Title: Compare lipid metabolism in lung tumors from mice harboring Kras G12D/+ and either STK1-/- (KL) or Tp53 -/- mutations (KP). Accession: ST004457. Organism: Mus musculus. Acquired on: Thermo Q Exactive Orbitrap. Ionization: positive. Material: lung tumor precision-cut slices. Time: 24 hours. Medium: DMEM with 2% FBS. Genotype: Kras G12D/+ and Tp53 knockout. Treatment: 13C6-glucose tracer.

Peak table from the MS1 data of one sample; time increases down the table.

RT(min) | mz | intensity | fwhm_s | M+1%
11.15 | 780.605 | 2.0e6 | 4 | 66
11.15 | 771.577 | 1.9e6 | 5 | -
11.15 | 731.612 | 1.6e6 | 4 | 43
11.15 | 767.591 | 1.5e6 | 5 | -
11.15 | 811.570 | 1.5e6 | 10 | -
11.15 | 778.598 | 1.4e6 | 4 | 70
11.15 | 602.602 | 1.2e6 | 5 | 51
11.15 | 600.595 | 1.2e6 | 5 | -
11.15 | 605.612 | 8.0e5 | 5 | -
11.15 | 546.309 | 8.0e5 | 4 | -
11.16 | 588.555 | 7.9e6 | 5 | 57
11.16 | 1498.057 | 4.9e6 | 4 | 99
11.16 | 771.514 | 4.8e6 | 5 | 46
11.16 | 679.448 | 4.7e6 | 5 | 50
11.16 | 586.548 | 4.3e6 | 5 | -
11.16 | 1504.077 | 3.7e6 | 3 | 72
11.16 | 596.582 | 3.4e6 | 5 | 37
11.16 | 584.541 | 3.1e6 | 5 | -
11.16 | 587.552 | 3.0e6 | 5 | -
11.16 | 723.584 | 2.4e6 | 9 | 64
11.16 | 727.598 | 2.1e6 | 7 | 59
11.16 | 1529.065 | 1.5e6 | 3 | 86
11.16 | 777.535 | 1.3e6 | 4 | -
11.16 | 769.598 | 1.3e6 | 5 | -
11.16 | 763.579 | 1.2e6 | 5 | 76
11.16 | 788.632 | 1.0e6 | 5 | -
11.16 | 799.530 | 9.3e5 | 9 | -
11.16 | 1464.084 | 9.2e5 | 5 | -
11.16 | 762.575 | 9.1e5 | 4 | -
11.16 | 601.598 | 8.0e5 | 5 | -
11.17 | 594.575 | 6.8e6 | 6 | 37
11.17 | 726.504 | 2.9e6 | 6 | 35
11.17 | 784.618 | 2.7e6 | 5 | 59
11.17 | 765.585 | 2.1e6 | 5 | -
11.17 | 709.555 | 1.1e6 | 5 | -
11.18 | 1453.047 | 5.5e6 | 5 | 87
11.18 | 783.615 | 1.5e6 | 6 | -
11.18 | 604.609 | 1.4e6 | 5 | -
11.18 | 1612.088 | 1.1e6 | 5 | 71
11.18 | 606.616 | 1.1e6 | 5 | 49
11.18 | 1515.081 | 8.8e5 | 3 | -
11.18 | 819.598 | 7.9e5 | 6 | -
11.19 | 1660.088 | 1.7e6 | 3 | 92
11.19 | 1463.081 | 1.0e6 | 5 | -
11.19 | 1465.087 | 8.8e5 | 3 | 83
11.19 | 936.623 | 8.2e5 | 7 | -
11.20 | 897.622 | 2.3e6 | 4 | 43
11.20 | 1408.037 | 1.7e6 | 5 | 101
11.20 | 1411.047 | 1.3e6 | 5 | 80
11.20 | 746.532 | 8.1e5 | 4 | -
11.21 | 914.573 | 7.4e6 | 6 | 41
11.21 | 677.558 | 3.9e6 | 6 | 47
11.21 | 777.573 | 2.9e6 | 5 | 41
11.21 | 722.581 | 2.7e6 | 12 | -
11.21 | 1636.088 | 2.1e6 | 5 | 99
11.21 | 933.545 | 1.5e6 | 5 | 73
11.21 | 662.475 | 1.4e6 | 8 | -
11.21 | 920.594 | 1.4e6 | 6 | 57
11.21 | 1642.108 | 1.4e6 | 3 | -
11.21 | 661.467 | 1.2e6 | 5 | -
11.21 | 615.534 | 1.1e6 | 8 | -
11.22 | 937.620 | 2.7e6 | 4 | 41
11.22 | 774.564 | 2.4e6 | 6 | 42
11.22 | 583.323 | 1.7e6 | 7 | -
11.22 | 917.584 | 9.9e5 | 5 | -
11.22 | 763.530 | 8.7e6 | 13 | 33
11.22 | 642.584 | 1.8e6 | 6 | -
11.22 | 644.591 | 1.5e6 | 7 | -
11.22 | 764.506 | 8.0e5 | 9 | -
11.23 | 1791.147 | 1.6e6 | 4 | -
11.23 | 587.539 | 8.7e5 | 6 | -
11.23 | 920.643 | 8.1e5 | 5 | -
11.24 | 830.553 | 7.5e6 | 8 | 54
11.24 | 882.570 | 4.0e6 | 5 | 37
11.24 | 833.563 | 2.7e6 | 8 | 45
11.24 | 741.564 | 2.4e6 | 4 | -
11.24 | 641.581 | 2.0e6 | 7 | -
11.24 | 637.567 | 2.0e6 | 6 | -
11.24 | 609.554 | 1.6e6 | 11 | -
11.24 | 740.562 | 1.6e6 | 4 | -
11.24 | 636.564 | 1.3e6 | 5 | -
11.24 | 1650.087 | 9.6e5 | 12 | -
11.24 | 972.791 | 9.5e5 | 25 | -
11.24 | 622.480 | 9.0e5 | 7 | -
11.24 | 873.597 | 8.5e5 | 5 | 61
11.24 | 1783.150 | 8.1e5 | 4 | 95
11.25 | 910.610 | 7.5e6 | 6 | 48
11.25 | 893.584 | 6.2e6 | 6 | 52
11.25 | 1774.120 | 5.8e6 | 5 | 98
11.25 | 913.619 | 5.2e6 | 6 | 56
11.25 | 1750.120 | 3.4e6 | 5 | 91
11.25 | 639.574 | 2.7e6 | 6 | -
11.25 | 852.553 | 2.5e6 | 5 | 60
11.25 | 743.571 | 1.9e6 | 4 | 67
11.25 | 739.557 | 1.9e6 | 3 | -
11.25 | 638.571 | 1.7e6 | 7 | -
11.25 | 855.560 | 1.6e6 | 6 | -
11.25 | 635.561 | 1.5e6 | 5 | -
11.25 | 856.567 | 1.5e6 | 6 | -
11.25 | 643.587 | 1.4e6 | 5 | -
11.25 | 826.727 | 1.3e6 | 5 | -
11.25 | 737.551 | 1.3e6 | 4 | -
11.25 | 900.607 | 1.1e6 | 6 | 87
11.25 | 616.578 | 9.5e5 | 10 | -
11.25 | 617.581 | 9.1e5 | 9 | -
11.25 | 645.594 | 8.0e5 | 6 | -
11.26 | 909.545 | 4.9e6 | 7 | 43
11.26 | 896.594 | 4.1e6 | 6 | 55
11.26 | 640.577 | 1.9e6 | 6 | -
11.26 | 742.567 | 1.9e6 | 3 | -
11.26 | 513.536 | 1.7e6 | 4 | -
11.26 | 735.571 | 1.3e6 | 5 | -
11.26 | 931.842 | 1.2e6 | 17 | -
11.26 | 1792.149 | 1.2e6 | 5 | 78
11.26 | 918.637 | 1.2e6 | 7 | -
11.26 | 658.525 | 8.6e5 | 5 | -
11.26 | 921.646 | 8.2e5 | 5 | -
11.26 | 736.548 | 8.2e5 | 6 | -
11.26 | 1756.139 | 8.0e5 | 4 | 70
11.27 | 809.604 | 3.9e6 | 5 | 48
11.27 | 862.785 | 2.0e6 | 26 | -
11.27 | 827.662 | 1.7e6 | 6 | 45
11.27 | 899.779 | 1.6e6 | 18 | -
11.27 | 872.594 | 1.5e6 | 8 | -
11.27 | 889.618 | 1.5e6 | 8 | 59
11.27 | 1780.140 | 1.5e6 | 5 | 79
11.27 | 859.757 | 1.3e6 | 6 | -
11.27 | 618.584 | 1.1e6 | 11 | -
11.27 | 738.555 | 1.0e6 | 4 | -
11.28 | 675.589 | 7.0e6 | 4 | 42
11.28 | 926.807 | 6.4e6 | 26 | -
11.28 | 608.551 | 5.3e6 | 10 | -
11.28 | 950.816 | 3.4e6 | 54 | 71
11.28 | 790.577 | 2.0e6 | 6 | -
11.28 | 863.788 | 1.7e6 | 11 | -
11.28 | 799.583 | 1.6e6 | 4 | -
11.28 | 692.593 | 1.3e6 | 4 | -
11.28 | 686.511 | 1.2e6 | 6 | 68
11.28 | 1652.095 | 8.9e5 | 11 | -
11.28 | 531.547 | 8.7e5 | 3 | -
11.28 | 603.292 | 8.6e5 | 5 | -
11.28 | 794.553 | 7.3e6 | 6 | 46
11.28 | 970.785 | 3.7e6 | 20 | -
11.28 | 1723.099 | 2.3e6 | 4 | 94
11.28 | 1675.100 | 1.5e6 | 7 | 132
11.29 | 828.553 | 3.1e6 | 5 | 42
11.29 | 766.539 | 2.5e6 | 6 | 47
11.29 | 858.754 | 2.0e6 | 26 | -
11.29 | 649.401 | 2.0e6 | 3 | 48
11.30 | 840.574 | 4.9e6 | 5 | 59
11.30 | 699.545 | 4.8e6 | 5 | -
11.30 | 700.549 | 4.7e6 | 5 | -
11.30 | 832.569 | 4.1e6 | 6 | -
11.30 | 785.560 | 3.6e6 | 4 | 80
11.30 | 789.573 | 3.4e6 | 5 | -
11.30 | 791.580 | 3.0e6 | 4 | -
11.30 | 846.594 | 2.1e6 | 5 | 47
11.30 | 727.575 | 1.8e6 | 5 | -
11.30 | 887.788 | 1.6e6 | 5 | -
11.30 | 709.578 | 1.4e6 | 5 | 55
11.30 | 843.583 | 1.2e6 | 7 | -
11.30 | 890.816 | 1.0e6 | 25 | -
11.30 | 523.472 | 1.0e6 | 18 | -
11.30 | 615.574 | 9.7e5 | 9 | -
11.30 | 1653.103 | 8.9e5 | 7 | -
11.30 | 565.518 | 8.7e5 | 8 | -
11.30 | 568.528 | 8.7e5 | 4 | -
11.31 | 698.542 | 5.1e6 | 5 | -
11.31 | 705.565 | 4.4e6 | 4 | 51
11.31 | 805.574 | 2.9e6 | 7 | -
11.31 | 1699.099 | 2.0e6 | 7 | 112
11.31 | 835.579 | 1.4e6 | 12 | -
11.31 | 614.571 | 8.4e5 | 11 | -
11.32 | 862.624 | 7.3e6 | 5 | 50
11.32 | 823.547 | 2.4e6 | 5 | 61
11.32 | 512.197 | 1.7e6 | 10 | -
11.32 | 1649.081 | 1.5e6 | 7 | -
11.32 | 813.975 | 1.2e6 | 6 | 64
11.32 | 874.664 | 1.0e6 | 4 | -
11.32 | 803.562 | 9.8e5 | 6 | -
11.33 | 856.594 | 2.3e6 | 5 | 38
11.33 | 742.537 | 2.1e6 | 17 | -
11.33 | 873.621 | 1.8e6 | 6 | 72
11.33 | 844.613 | 1.4e6 | 4 | -
11.33 | 770.591 | 1.2e6 | 5 | -
11.33 | 771.594 | 1.1e6 | 5 | -
11.33 | 842.580 | 9.8e5 | 5 | -
11.33 | 1773.002 | 9.4e5 | 6 | -
11.33 | 1435.055 | 9.0e5 | 10 | -
11.34 | 798.594 | 7.4e6 | 7 | 42
11.34 | 761.560 | 7.2e6 | 6 | -
11.34 | 816.574 | 6.6e6 | 6 | 60
11.34 | 763.567 | 6.6e6 | 6 | -
11.34 | 762.563 | 5.8e6 | 6 | -
11.34 | 764.571 | 5.4e6 | 5 | -
11.34 | 819.584 | 3.7e6 | 6 | 41
11.34 | 822.594 | 2.6e6 | 5 | 49
11.34 | 736.490 | 1.8e6 | 6 | -
11.34 | 806.576 | 1.2e6 | 4 | -
11.34 | 858.524 | 1.1e6 | 10 | -
